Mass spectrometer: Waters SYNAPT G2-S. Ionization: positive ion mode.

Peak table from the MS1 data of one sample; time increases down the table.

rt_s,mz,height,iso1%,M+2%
23,836.766,4.0e2,-,-
26,343.011,5.3e2,-,-
31,815.645,4.1e2,-,-
31,623.612,3.2e2,-,-
31,561.377,3.0e2,-,-
35,220.169,3.4e2,-,-
35,429.293,2.6e2,-,-
38,843.678,4.4e2,-,-
38,432.278,4.3e2,-,-
38,129.055,3.1e2,-,-
38,337.104,3.0e2,-,-
43,194.116,4.9e2,-,-
43,312.361,4.5e2,-,-
43,381.251,3.2e2,-,-
43,445.218,3.1e2,-,-
43,231.121,2.6e2,-,-
46,170.136,5.6e2,-,-
46,359.240,4.6e2,-,-
46,207.185,3.3e2,-,-
51,483.175,3.9e2,-,-
51,280.193,3.7e2,-,-
51,374.342,3.4e2,-,-
51,523.300,2.8e2,-,-
51,821.737,2.5e2,-,-
51,122.980,2.5e2,-,-
55,307.204,4.1e2,-,-
55,286.310,4.1e2,-,-
55,341.352,3.8e2,-,-
55,731.122,3.6e2,-,-
55,329.190,3.6e2,-,-
55,357.238,3.4e2,-,-
59,222.169,3.2e2,-,-
63,824.767,5.6e2,-,-
63,280.096,4.9e2,-,-
63,241.271,4.4e2,-,-
118,322.211,6.7e2,-,-
118,413.261,6.1e2,-,-
121,546.397,7.0e2,-,-
121,173.079,5.6e2,-,-
121,634.449,5.3e2,-,-
121,612.360,3.7e2,-,-
125,810.746,5.1e2,-,-
130,787.602,6.2e2,-,-
130,713.965,5.7e2,-,-
130,363.308,5.6e2,-,-
130,590.424,5.5e2,-,-
133,824.033,6.8e2,-,-
133,430.264,6.6e2,-,-
133,822.744,6.3e2,-,-
133,790.584,5.5e2,-,-
133,711.498,4.7e2,-,-
138,342.017,6.2e2,-,-
138,522.332,6.1e2,-,-
138,468.387,5.2e2,-,-
138,430.087,5.0e2,-,-
138,778.537,4.3e2,-,-
142,286.309,6.8e2,-,-
142,263.149,6.4e2,-,-
142,384.232,6.2e2,-,-
142,736.476,6.1e2,-,-
142,456.278,6.1e2,-,-
142,212.164,4.9e2,-,-
142,792.554,4.5e2,-,-
142,592.353,4.0e2,-,-
146,489.811,6.7e2,77,-
146,676.340,6.6e2,-,-
146,632.315,6.3e2,-,-
146,477.761,5.5e2,-,-
146,808.572,5.5e2,-,-
146,351.139,5.5e2,-,-
146,509.358,4.8e2,-,-
146,370.733,4.7e2,-,-
146,478.308,4.6e2,-,-
150,671.322,6.0e2,-,-
154,601.277,6.4e2,-,-
154,230.150,6.3e2,-,-
154,512.411,6.1e2,-,-
154,527.242,5.5e2,-,-
154,461.195,5.5e2,-,-
154,694.418,5.3e2,-,-
154,176.107,5.1e2,-,-
154,365.134,4.5e2,-,-
158,195.158,6.7e2,-,-
158,577.865,6.7e2,-,-
158,789.438,5.9e2,-,-
158,620.304,5.6e2,-,-
158,225.195,5.3e2,-,-
158,556.437,5.1e2,-,-
158,833.467,4.7e2,-,-
158,118.065,4.7e2,-,-
162,653.862,6.3e2,-,-
162,372.064,5.8e2,-,-
162,224.164,4.5e2,-,-
162,561.367,4.3e2,-,-
162,621.893,3.9e2,-,-
162,845.691,3.9e2,-,-
167,783.139,7.0e2,-,-
167,598.291,6.1e2,-,-
167,381.108,6.1e2,-,-
167,242.284,5.9e2,-,-
167,166.159,5.8e2,-,-
167,794.717,4.1e2,-,-
170,174.089,5.5e2,-,-
170,763.378,4.5e2,-,-
170,831.676,4.2e2,-,-
170,759.559,4.2e2,-,-
170,483.176,3.4e2,-,-
175,587.291,6.7e2,-,-
175,342.018,6.6e2,-,-
175,151.096,6.2e2,-,-
175,409.270,5.4e2,-,-
175,738.446,4.4e2,-,-
179,331.150,4.5e2,-,-
179,479.270,4.3e2,-,-
179,823.749,4.0e2,-,-
182,223.216,5.7e2,-,-
182,522.593,5.6e2,-,-
182,753.470,5.2e2,-,-
187,324.985,5.7e2,-,-
187,430.088,4.4e2,-,-
187,153.091,4.0e2,-,-
187,731.124,3.9e2,-,-
187,621.399,3.4e2,-,-
187,319.135,3.3e2,-,-
190,227.181,6.9e2,-,-
190,711.204,4.6e2,-,-
195,234.185,5.7e2,-,-
195,253.142,5.6e2,-,-
195,149.046,4.5e2,-,-
195,265.019,4.4e2,-,-
195,422.185,4.2e2,-,-
195,210.155,3.9e2,-,-
195,485.300,3.4e2,-,-
199,182.173,6.2e2,-,-
199,246.125,5.7e2,-,-
199,284.025,5.4e2,-,-
199,631.108,5.2e2,-,-
199,400.982,4.6e2,-,-
204,509.356,5.8e2,-,-
204,211.180,4.4e2,-,-
204,817.664,4.1e2,-,-
204,523.599,2.9e2,-,-
207,311.204,5.6e2,-,-
207,329.192,5.3e2,-,-
207,824.766,5.2e2,62,-
207,119.087,4.7e2,-,-
207,252.169,4.5e2,-,-
207,161.095,3.1e2,-,-
211,796.730,6.8e2,-,-
211,752.240,6.4e2,-,-
211,221.116,5.2e2,-,-
211,468.386,5.0e2,-,-
211,567.323,4.7e2,-,-
211,313.321,4.2e2,-,-
211,209.011,4.1e2,-,-
211,365.134,3.9e2,-,-
211,787.599,3.8e2,-,-
215,294.206,7.1e2,-,-
215,182.192,6.8e2,-,-
215,237.158,6.5e2,-,-
215,709.123,6.3e2,-,-
215,185.165,5.9e2,-,-
215,709.442,4.1e2,-,-
219,837.763,4.9e2,-,-
219,357.236,4.8e2,-,-
219,414.267,4.6e2,-,-
219,259.282,4.4e2,-,-
219,241.235,3.7e2,-,-
219,459.272,3.3e2,-,-
219,405.222,3.2e2,-,-
219,393.295,3.1e2,-,-
224,401.236,6.9e2,-,-
224,740.453,5.9e2,-,-
224,539.164,4.4e2,-,-
224,227.200,4.4e2,-,-
224,848.767,4.3e2,-,-
224,309.186,3.7e2,-,-
224,337.106,2.4e2,-,-
227,415.253,5.8e2,-,-
227,723.512,5.8e2,-,-
227,461.195,5.6e2,-,-
227,655.378,3.5e2,-,-
232,577.367,7.2e2,-,-
232,374.339,5.2e2,-,-
232,519.135,4.7e2,-,-
232,838.769,4.2e2,-,-
232,836.758,3.8e2,-,-
232,839.189,3.4e2,-,-
235,849.763,5.0e2,-,-
235,808.732,4.8e2,-,-
235,407.334,4.3e2,-,-
235,362.367,4.0e2,-,-
235,268.299,3.9e2,-,-
235,783.721,3.3e2,-,-
235,398.218,2.5e2,-,-
239,371.101,5.8e2,-,-
239,280.190,5.0e2,-,-
239,711.205,4.5e2,-,-
239,279.205,3.3e2,-,-
239,780.703,3.2e2,-,-
239,290.175,2.8e2,-,-
239,298.345,2.5e2,-,-
244,341.350,5.5e2,-,-
244,786.599,5.1e2,-,-
244,381.249,4.7e2,-,-
244,176.128,4.3e2,-,-
244,329.191,3.7e2,-,-
244,308.025,3.6e2,-,-
247,328.209,5.4e2,-,-
247,824.756,5.2e2,-,-
247,241.271,5.1e2,-,-
247,409.269,4.9e2,-,-
247,665.455,4.8e2,-,-
247,376.355,4.7e2,-,-
247,292.190,4.6e2,-,-
247,291.993,3.8e2,-,-
247,308.232,3.1e2,-,-
252,210.154,4.7e2,-,-
252,561.373,4.1e2,-,-
252,445.221,3.9e2,-,-
252,680.474,3.7e2,-,-
252,805.239,3.7e2,-,-
256,822.749,5.7e2,-,-
256,343.291,4.4e2,-,-
256,198.991,4.2e2,-,-
256,290.015,3.9e2,-,-
256,540.442,3.5e2,-,-
256,181.157,3.2e2,-,-
256,101.060,2.9e2,-,-
256,806.717,2.6e2,-,-
260,717.366,6.2e2,-,-
260,327.381,5.2e2,-,-
260,347.313,5.0e2,-,-
260,768.700,4.5e2,-,-
260,621.399,4.5e2,-,-
260,372.063,4.4e2,-,-
260,234.184,3.9e2,-,-
260,264.195,3.3e2,-,-
264,237.233,5.6e2,-,-
264,522.600,4.3e2,-,-
264,815.646,4.2e2,-,-
264,571.269,4.2e2,-,-
264,126.022,3.0e2,-,-
264,405.222,2.9e2,-,-
267,515.529,6.5e2,-,-
267,614.172,5.3e2,-,-
267,324.323,3.5e2,-,-
272,315.176,6.2e2,-,-
272,178.122,5.1e2,-,-
272,441.296,4.9e2,-,-
272,335.166,3.7e2,-,-
272,389.250,3.6e2,-,-
272,764.219,3.6e2,-,-
272,187.127,3.5e2,-,-
272,809.733,3.5e2,-,-
272,170.165,3.4e2,-,-
272,170.096,3.0e2,-,-
272,479.275,2.4e2,-,-
276,824.766,5.9e2,58,-
276,193.144,5.5e2,-,-
276,228.101,4.8e2,-,-
276,376.347,4.7e2,-,-
276,763.176,3.3e2,-,-
280,796.732,5.5e2,-,-
280,241.234,5.3e2,-,-
280,603.525,3.6e2,-,-
280,162.090,3.5e2,-,-
280,696.436,3.5e2,-,-
280,179.063,3.4e2,-,-
284,439.189,6.9e2,-,-
284,139.123,6.9e2,-,-
284,238.180,4.7e2,-,-
284,600.464,3.8e2,-,-
284,355.283,3.8e2,-,-
284,319.283,3.6e2,-,-
284,311.200,3.4e2,-,-
284,760.567,3.1e2,-,-
284,129.102,2.8e2,-,-
289,838.771,6.3e2,-,-
289,556.436,5.1e2,-,-
289,489.052,4.4e2,-,-
289,167.156,4.2e2,-,-
289,309.186,4.2e2,-,-
289,182.173,4.1e2,-,-
289,371.324,4.0e2,-,-
289,561.373,3.6e2,-,-
289,823.748,3.6e2,-,-
289,828.257,3.4e2,-,-
289,256.963,2.9e2,-,-
292,783.144,7.2e2,-,-
292,614.180,7.0e2,-,-
292,459.278,4.8e2,-,-
292,348.157,4.3e2,-,-
292,824.753,3.5e2,-,-
292,369.122,3.2e2,-,-
292,134.068,3.2e2,-,-
292,694.181,3.1e2,-,-
292,373.061,3.1e2,-,-
292,322.133,3.0e2,-,-
296,343.294,5.1e2,-,-
296,621.390,4.7e2,-,-
296,167.034,3.7e2,-,-
296,357.237,2.8e2,-,-
300,280.189,6.1e2,-,-
300,786.606,4.6e2,-,-
300,207.149,4.6e2,-,-
300,374.340,4.1e2,-,-
300,729.217,3.4e2,-,-
300,154.122,3.3e2,-,-
300,437.205,2.7e2,-,-
304,280.096,6.7e2,-,-
304,708.121,6.5e2,-,-
304,210.157,5.3e2,-,-
304,533.337,5.0e2,-,-
304,347.312,4.8e2,-,-
304,118.065,4.7e2,-,-
304,380.293,3.9e2,-,-
304,365.133,3.6e2,-,-
304,233.163,3.3e2,-,-
309,804.231,6.7e2,-,-
309,230.152,4.5e2,-,-
309,787.601,4.2e2,-,-
309,162.008,3.1e2,-,-
312,357.011,5.9e2,-,-
312,299.162,3.5e2,-,-
312,162.092,2.7e2,-,-
317,727.233,6.6e2,-,-
317,326.966,6.5e2,-,-
317,125.025,5.3e2,-,-
317,259.281,4.8e2,-,-
317,786.595,4.7e2,-,-
317,709.129,3.8e2,-,-
317,831.676,3.6e2,-,-
317,367.152,3.6e2,-,-
317,129.102,3.2e2,-,-
317,161.096,2.8e2,-,-
317,177.127,2.5e2,-,-
321,242.282,5.7e2,-,-
321,343.014,4.0e2,-,-
321,400.981,3.8e2,-,-
321,162.900,3.7e2,-,-
324,218.108,5.6e2,-,-
324,379.190,3.8e2,-,-
324,129.055,2.8e2,-,-
329,585.282,7.2e2,-,-
329,483.217,5.7e2,-,-
329,215.126,4.2e2,-,-
329,292.188,4.1e2,-,-
329,181.159,3.6e2,-,-
329,498.238,2.6e2,-,-
332,688.210,5.3e2,-,-
332,328.212,5.3e2,-,-
332,170.128,5.1e2,-,-
332,327.381,4.1e2,-,-
332,109.101,4.0e2,-,-
332,278.108,2.9e2,-,-
337,363.309,6.0e2,-,-
337,381.107,5.5e2,-,-
337,701.401,4.2e2,-,-
337,329.209,2.9e2,-,-
341,290.175,3.7e2,-,-
341,848.762,3.5e2,-,-
341,292.227,3.2e2,-,-
345,294.207,6.4e2,-,-
345,271.150,6.2e2,-,-
345,723.506,6.1e2,-,-
345,223.216,5.9e2,-,-
345,256.964,5.0e2,-,-
345,835.752,3.6e2,-,-
345,782.707,3.0e2,-,-
345,102.969,3.0e2,-,-
349,461.195,5.3e2,-,-
349,824.762,4.7e2,-,-
349,693.176,4.3e2,-,-
349,393.207,4.3e2,-,-
349,468.386,3.6e2,-,-
349,365.135,3.4e2,-,-
349,405.226,3.4e2,-,-
349,784.484,2.9e2,-,-
352,341.353,6.1e2,-,-
352,347.183,6.0e2,-,-
352,621.396,5.3e2,-,-
352,184.170,3.7e2,-,-
352,230.151,3.7e2,-,-
352,415.252,3.5e2,-,-
352,476.308,3.5e2,-,-
352,153.091,3.3e2,-,-
352,135.079,3.0e2,-,-
352,376.217,2.9e2,-,-
357,504.104,3.8e2,-,-
357,170.118,3.0e2,-,-
357,332.212,2.9e2,-,-
361,413.265,6.8e2,-,-
361,250.190,4.7e2,-,-
361,170.166,4.5e2,-,-
361,723.519,4.4e2,-,-
361,614.171,4.1e2,-,-
361,711.204,4.0e2,-,-
361,246.122,3.8e2,-,-
361,274.170,3.7e2,-,-
